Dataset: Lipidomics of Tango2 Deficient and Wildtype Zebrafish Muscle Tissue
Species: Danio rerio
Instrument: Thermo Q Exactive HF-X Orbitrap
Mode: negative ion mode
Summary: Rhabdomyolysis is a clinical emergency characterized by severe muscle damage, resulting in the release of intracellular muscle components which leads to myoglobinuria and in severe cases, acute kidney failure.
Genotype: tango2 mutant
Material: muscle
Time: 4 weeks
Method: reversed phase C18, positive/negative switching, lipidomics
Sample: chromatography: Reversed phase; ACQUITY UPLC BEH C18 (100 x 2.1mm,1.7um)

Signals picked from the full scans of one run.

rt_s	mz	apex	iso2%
294	395.3536	5.6e5	-
294	384.1065	4.9e5	-
294	866.1189	2.9e5	-
295	407.1223	4.6e6	-
295	516.1282	3.8e6	105
295	461.1173	3.7e6	-
295	444.0692	2.9e6	-
295	381.1067	2.8e6	-
295	379.1592	2.3e6	-
295	309.1748	2.0e6	64
295	353.2012	1.5e6	-
295	218.8840	1.4e6	-
295	484.1447	1.3e6	-
295	520.1221	1.2e6	-
295	735.5849	9.7e5	-
295	478.1559	9.4e5	-
295	337.2058	8.4e5	-
295	425.1242	6.9e5	-
295	321.2107	6.7e5	-
295	381.2321	6.3e5	-
295	294.1829	6.0e5	-
295	605.1770	5.8e5	-
295	491.1155	5.3e5	-
295	216.9829	4.2e5	-
295	715.6146	4.1e5	-
295	405.1064	4.0e5	-
295	684.3393	3.9e5	-
295	530.1673	3.9e5	-
295	839.5187	3.3e5	-
295	565.2887	3.2e5	-
295	255.2330	2.6e5	-
295	365.2375	2.6e5	-
296	279.2336	2.8e6	-
296	283.2649	2.5e6	-
296	769.5327	1.4e6	-
296	339.2003	1.0e6	-
296	397.2270	9.0e5	-
296	909.5206	6.4e5	-
296	607.1742	6.0e5	-
296	422.1244	5.9e5	-
296	864.5361	5.1e5	-
296	419.1252	4.8e5	-
296	538.2693	4.8e5	-
296	441.2535	4.8e5	-
296	452.1011	4.6e5	-
296	983.6135	4.5e5	-
296	470.1617	4.5e5	-
296	398.1327	4.4e5	-
296	385.1001	3.4e5	-
296	539.0317	3.4e5	-
296	514.1325	3.2e5	-
296	619.2980	3.2e5	-
296	421.1236	3.2e5	-
296	763.6085	2.7e5	-
296	509.4219	2.7e5	-
298	745.6119	1.1e6	-
298	681.0468	7.0e5	-
298	423.1238	5.6e5	-
298	532.3242	5.2e5	-
298	813.0734	4.4e5	-
298	431.0125	4.4e5	-
298	500.0869	4.0e5	-
298	370.2966	4.0e5	-
298	221.8888	3.6e5	-
298	219.8918	3.5e5	-
298	579.2293	3.5e5	-
298	466.1673	3.4e5	-
298	485.2800	3.3e5	-
299	450.1042	9.9e5	-
299	586.1524	7.8e5	-
299	725.6441	5.4e5	-
299	491.1881	3.9e5	-
299	451.0184	3.8e5	-
299	313.2392	3.8e5	-
299	440.9970	2.8e5	-
300	487.1964	3.7e6	70
300	548.1780	2.1e6	67
300	523.1721	2.0e6	-
300	779.5174	7.6e5	-
300	584.1552	7.0e5	-
300	651.3244	6.7e5	-
300	410.1222	5.8e5	-
300	341.0033	2.8e5	-
300	599.0512	2.7e5	-
302	414.1663	2.6e6	55
302	795.5480	1.5e6	-
302	506.3263	1.5e6	-
302	863.6158	6.0e5	-
302	407.1071	2.7e5	-
303	525.1687	2.0e6	41
303	863.5463	1.1e6	-
303	820.5390	4.3e5	-
303	1007.2622	4.1e5	-
303	1075.0772	2.7e5	-
305	411.1160	5.0e5	-
305	344.9968	3.2e5	-
306	409.1191	2.7e6	-
306	425.3641	4.8e5	-
306	405.1265	3.7e5	-
306	861.6239	3.5e5	-
307	508.1632	3.5e5	-
309	242.1763	5.1e5	-
310	741.5002	3.3e6	13
310	506.1667	5.1e5	-
312	404.0564	3.9e5	-
312	402.0598	3.8e5	-
312	519.1077	3.0e5	-
312	434.0266	2.8e5	-
312	324.9905	2.6e5	-
313	329.2493	3.4e6	-
313	490.0916	3.0e6	101
313	863.6011	5.4e5	-
313	218.8759	4.3e5	-
314	516.1070	1.3e6	-
314	494.0854	8.8e5	-
314	680.0285	2.7e5	-
316	518.1039	1.4e6	-
316	355.2651	1.3e6	-
316	934.5866	5.5e5	-
316	520.1010	3.4e5	-
317	305.2490	7.3e5	-
317	367.1586	3.3e5	-
319	466.0912	3.1e6	92
319	470.0846	1.0e6	-
319	803.4908	5.0e5	-
319	736.5887	3.1e5	-
319	428.3177	3.0e5	-
320	428.0755	9.5e5	103
320	301.6879	5.7e5	-
320	405.1743	3.5e5	-
320	207.1390	3.5e5	-
320	432.0691	3.3e5	-
322	843.5486	3.2e6	24
322	218.8831	1.3e6	-
322	725.6439	2.9e5	-
323	494.3629	1.3e6	-
323	968.5915	7.2e5	-
323	397.1187	4.8e5	-
323	878.0813	3.9e5	-
324	468.1513	1.5e6	65
324	888.5797	1.3e6	-
324	395.1220	8.6e5	-
324	554.3841	8.3e5	-
324	522.3579	4.9e5	-
324	874.5592	4.4e5	-
324	582.3789	3.6e5	-
324	440.9969	3.3e5	-
324	804.4952	3.3e5	-
324	935.5893	2.8e5	-
326	910.5844	5.0e5	-
326	466.3211	4.1e5	-
326	415.0174	3.9e5	-
326	830.5108	3.1e5	-
327	504.1283	6.3e5	-
327	506.1249	4.6e5	-
327	864.5191	4.5e5	-
327	405.0159	3.6e5	-
327	796.0861	3.6e5	-
327	471.0251	3.2e5	-
327	509.4220	3.1e5	-
329	934.4635	4.3e5	-
330	865.5834	5.3e5	-
330	477.3054	2.8e5	-
331	944.5904	5.1e5	-
331	861.0558	3.9e5	-
331	223.0283	3.1e5	-
331	861.6067	3.0e5	-
333	862.6096	1.4e6	-
333	861.5200	1.0e6	-
333	851.4918	8.0e5	-
333	878.5055	4.2e5	-
333	919.1686	4.1e5	-
333	577.3464	3.8e5	-
333	1365.9822	3.5e5	-
333	385.0097	3.1e5	-
333	793.0672	2.8e5	-
334	755.5165	4.4e6	15
334	864.5807	9.2e5	-
334	779.4902	5.5e5	-
334	775.5218	5.4e5	-
334	301.6755	4.7e5	-
334	261.8926	3.8e5	-
337	481.2028	5.0e5	-
337	206.9726	4.1e5	-
337	489.3052	3.9e5	-
337	878.0793	3.1e5	-
338	880.5388	4.4e5	-
338	397.1185	3.1e5	-
340	466.3313	1.8e6	-
340	463.2899	6.0e5	-
341	494.3267	9.3e5	-
343	496.1018	1.1e6	62
343	370.9934	4.6e5	-
343	299.2593	4.5e5	-
343	869.5634	3.7e5	-
343	850.5658	3.2e5	-
343	968.5935	3.1e5	-
344	492.1079	1.9e6	94
344	1765.9565	3.7e5	-
346	331.2643	4.7e5	-
346	501.0159	3.8e5	-
346	793.0671	3.7e5	-
347	856.5329	8.8e5	-
347	218.8761	7.3e5	-
347	978.6114	7.2e5	-
348	819.5480	5.0e6	15
348	864.5322	5.5e5	-
348	461.0032	4.4e5	-
348	962.6068	4.1e5	-
348	320.9964	2.8e5	-
350	984.5795	4.8e5	-
350	367.0350	3.0e5	-
351	781.5321	5.1e6	16
351	914.5950	4.3e6	19
351	829.5051	1.5e6	27
351	900.5766	9.5e5	-
351	862.5823	7.7e5	-
351	479.4116	5.9e5	-
351	857.5387	5.2e5	-
353	994.6066	2.0e6	23
353	960.5997	1.6e6	-
353	301.6722	4.1e5	-
353	861.6007	3.3e5	-
353	575.4460	2.9e5	-
353	400.1050	2.7e5	-
354	426.1046	2.4e6	59
354	374.1334	1.2e6	-
354	381.1065	9.1e5	-
354	636.3405	6.5e5	-
354	594.3973	6.4e5	-
354	656.3982	4.2e5	-
354	301.6894	3.8e5	-
354	376.1300	3.7e5	-
354	1020.4083	3.1e5	-
354	463.4166	2.7e5	-
355	423.3856	3.0e6	-
355	395.1256	1.5e6	-
355	398.1246	1.4e6	-
355	440.1564	1.4e6	-
355	414.0802	1.0e6	-
355	737.5841	9.6e5	-
355	476.0867	8.7e5	-
355	400.1251	8.5e5	-
355	433.1140	6.8e5	-
355	478.0837	5.7e5	-
355	383.1035	5.2e5	-
355	638.3384	3.7e5	-
355	471.0245	3.4e5	-
355	919.4779	3.2e5	-
355	743.5992	2.9e5	-
355	437.4005	2.7e5	-
355	391.2093	2.6e5	-
357	255.2335	2.2e6	-
357	401.1242	1.9e6	45
357	399.1234	1.5e6	-
357	397.1234	7.7e5	-
357	442.1676	5.7e5	-
357	430.1142	5.2e5	-
357	446.1616	5.0e5	-
357	371.1537	4.6e5	-
357	982.6063	4.5e5	-
357	353.1644	4.5e5	-
357	632.4956	4.2e5	-
357	223.8858	3.9e5	-
357	494.1674	3.2e5	-
357	339.2102	2.9e5	-
357	395.0111	2.7e5	-
358	309.1750	3.3e6	52
358	745.6122	2.5e6	-
358	353.2013	2.4e6	-
358	321.2114	1.4e6	-
358	337.2062	1.3e6	-
358	381.2326	9.6e5	-
358	267.1441	8.3e5	-
358	662.3560	6.4e5	-
358	425.2586	6.1e5	-
358	215.8686	5.2e5	-
358	485.2801	4.0e5	-
358	861.0559	3.6e5	-
358	622.4108	3.6e5	-
358	365.2373	3.4e5	-
358	218.8873	3.4e5	-
358	878.0789	3.0e5	-
358	339.1638	2.9e5	-
358	251.0959	2.6e5	-
360	735.5843	2.4e6	-
360	231.9319	1.7e6	-
360	397.2275	1.4e6	-
360	725.6435	9.7e5	-
360	441.2536	7.8e5	-
360	834.5331	6.3e5	-
360	738.5860	5.4e5	-
360	433.3330	4.0e5	-
360	478.3313	3.7e5	-
360	742.6358	3.7e5	-
360	531.3015	3.4e5	-
360	890.5546	3.0e5	-
360	217.8656	2.7e5	-
361	293.1800	5.2e6	-
361	357.2809	1.6e6	-
361	762.6018	1.3e6	-
361	518.1229	1.2e6	83
361	459.3279	9.6e5	-
361	715.6144	8.9e5	50
361	457.1297	6.6e5	-
361	481.4271	4.1e5	-
361	936.5992	3.7e5	-
361	965.7614	2.8e5	-
361	497.4224	2.6e5	-
363	325.1852	2.5e6	-
363	266.1521	1.8e6	-
363	424.1404	1.6e6	-
363	339.2005	1.2e6	-
363	426.1411	9.5e5	-
363	459.1302	8.9e5	-
363	456.1314	6.0e5	-
363	481.2373	5.9e5	-
363	863.6083	5.6e5	-
363	354.2041	4.5e5	-
363	207.8367	4.5e5	-
363	852.5782	4.3e5	-
363	774.4962	4.2e5	-
363	397.1696	4.1e5	-
363	417.2250	3.4e5	-
363	699.6065	3.3e5	-
363	537.4544	3.2e5	-
363	341.0032	3.2e5	-
363	522.1170	3.1e5	-
364	452.1201	3.6e6	62
364	466.1722	2.3e6	49
364	427.1397	2.1e6	43
364	473.2839	1.8e6	-
364	440.0958	1.6e6	-
364	400.1488	1.6e6	51
364	425.1393	1.4e6	-
364	453.3962	1.3e6	-
364	407.1220	1.3e6	-
364	421.1413	1.3e6	63
364	221.8889	1.1e6	-
364	797.5639	1.1e6	-
364	477.3057	1.0e6	-
364	890.5963	8.9e5	-
364	218.8823	7.5e5	-
364	297.1535	7.5e5	-
364	708.4292	7.3e5	-
364	409.1193	6.4e5	-
364	349.2750	5.2e5	-
364	379.1803	4.5e5	-
364	495.4430	4.3e5	-
364	365.2258	4.1e5	-
364	462.1492	4.1e5	-
364	807.5483	3.9e5	-
364	469.2848	3.5e5	-
364	426.1219	3.3e5	-
365	688.3716	1.8e6	67
365	906.5526	1.4e6	24
365	502.1027	1.3e6	59
365	219.8919	1.1e6	-
365	849.5588	8.4e5	-
365	472.1773	7.8e5	-
365	872.5484	7.2e5	-
365	458.1307	6.4e5	-
365	218.8727	6.1e5	-
365	646.4295	5.3e5	-
365	205.8397	5.1e5	-
365	596.3953	4.9e5	-
365	698.4019	3.9e5	-
365	456.1141	3.8e5	-
365	216.9830	3.6e5	-
365	449.2009	3.2e5	-
365	223.0283	2.8e5	-
365	391.2255	2.8e5	-
365	738.3926	2.7e5	-
367	845.5632	1.2e6	-
367	862.5820	8.2e5	-
367	493.4275	7.0e5	-
368	510.1177	3.5e6	104
368	491.3216	1.7e6	-
368	970.6068	4.8e5	-
368	489.3054	4.6e5	-
368	919.1683	4.4e5	-
368	516.3263	3.5e5	-
368	201.8348	2.6e5	-
369	514.1113	1.2e6	-
369	536.3740	6.5e5	-
369	828.4964	6.0e5	-
369	934.5876	5.3e5	-
369	796.0852	4.4e5	-
369	496.1042	3.8e5	-
369	420.9908	3.0e5	-
371	862.5282	4.6e5	-
371	855.0942	4.0e5	-
371	266.9865	3.2e5	-
372	863.5388	2.5e6	-
372	947.6097	4.9e5	-
372	481.0095	4.1e5	-
374	767.5163	1.2e6	-
374	923.1675	3.8e5	-
374	207.1390	3.6e5	-
375	465.3054	4.9e6	-
